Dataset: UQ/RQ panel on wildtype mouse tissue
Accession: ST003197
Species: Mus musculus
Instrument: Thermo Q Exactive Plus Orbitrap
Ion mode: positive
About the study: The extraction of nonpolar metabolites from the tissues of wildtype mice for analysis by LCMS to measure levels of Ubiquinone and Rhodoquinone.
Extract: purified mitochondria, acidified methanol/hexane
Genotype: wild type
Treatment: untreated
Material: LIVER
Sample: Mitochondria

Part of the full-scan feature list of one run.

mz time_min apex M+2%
843.7 8.64 1.5e4 -
656.5 8.64 1.3e4 -
615.6 8.64 8.7e4 -
906.9 8.64 2.2e4 -
744.6 8.64 1.3e4 -
766.5 8.64 3.2e4 -
600.5 8.64 2.8e4 -
654.6 8.64 2.6e4 -
789.9 8.64 1.3e4 -
638.6 8.65 2.8e4 -
717.6 8.65 1.4e4 -
655.6 8.65 1.7e4 -
702.5 8.65 1.9e4 -
610.6 8.66 4.8e4 -
716.6 8.66 2.3e4 -
669.6 8.66 2.4e4 -
696.6 8.67 4.2e4 -
616.6 8.67 4.2e4 -
672.5 8.67 3.3e4 -
841.7 8.67 2.1e4 -
840.7 8.67 1.3e4 -
641.4 8.67 4.6e4 -
638.6 8.67 2.5e4 -
686.5 8.68 3.4e4 -
640.6 8.68 2.8e4 -
613.6 8.68 2.5e4 -
654.6 8.68 2.5e4 -
857.6 8.68 1.3e4 -
641.4 8.68 2.8e4 -
766.6 8.68 3.0e4 -
760.6 8.68 1.6e4 -
640.6 8.69 2.8e4 -
612.6 8.69 4.6e4 -
654.6 8.69 2.6e4 -
697.7 8.69 1.7e4 -
681.5 8.70 5.6e4 -
702.5 8.70 1.7e4 -
644.5 8.70 3.9e4 -
638.6 8.70 2.7e4 -
631.6 8.70 2.6e4 -
669.6 8.70 2.4e4 -
630.6 8.70 2.4e4 -
629.5 8.70 1.5e4 -
667.6 8.70 1.3e4 -
641.4 8.71 5.0e4 -
613.6 8.71 2.3e4 -
857.7 8.71 1.4e4 -
703.5 8.71 1.3e4 -
774.6 8.71 1.6e4 -
688.5 8.71 2.8e4 -
640.6 8.71 3.2e4 -
629.5 8.72 1.5e4 -
641.4 8.72 4.0e4 -
638.6 8.72 2.7e4 -
611.6 8.72 2.1e4 -
906.9 8.72 2.4e4 -
744.6 8.72 1.4e4 -
612.6 8.73 5.9e4 -
697.7 8.73 2.0e4 -
857.7 8.73 1.4e4 -
603.5 8.73 1.0e5 -
681.5 8.73 5.6e4 -
686.4 8.73 3.3e4 -
669.6 8.73 2.3e4 -
943.7 8.73 2.2e4 -
688.5 8.73 2.5e4 -
601.5 8.73 1.7e4 -
700.6 8.74 1.3e4 -
610.2 8.74 1.3e4 -
603.5 8.74 7.0e4 -
638.6 8.74 2.6e4 -
610.6 8.75 4.5e4 -
696.6 8.75 4.2e4 -
906.9 8.75 2.3e4 -
669.6 8.75 2.3e4 -
667.6 8.75 1.3e4 -
655.6 8.75 1.4e4 -
616.6 8.76 4.2e4 -
638.6 8.76 3.2e4 -
672.5 8.76 2.9e4 -
630.6 8.76 2.2e4 -
841.7 8.76 1.9e4 -
641.4 8.76 5.5e4 -
644.5 8.76 3.9e4 -
612.6 8.76 6.6e4 -
604.5 8.76 4.0e4 -
702.5 8.76 2.0e4 -
611.6 8.76 2.0e4 -
629.5 8.76 1.8e4 -
643.5 8.76 1.4e4 -
641.6 8.76 1.3e4 -
843.7 8.76 1.3e4 -
668.6 8.76 5.1e4 -
906.9 8.76 2.0e4 -
700.5 8.77 1.5e4 -
601.5 8.77 1.3e4 -
603.5 8.77 1.0e5 -
641.4 8.77 3.8e4 -
638.6 8.77 2.5e4 -
702.5 8.77 1.7e4 -
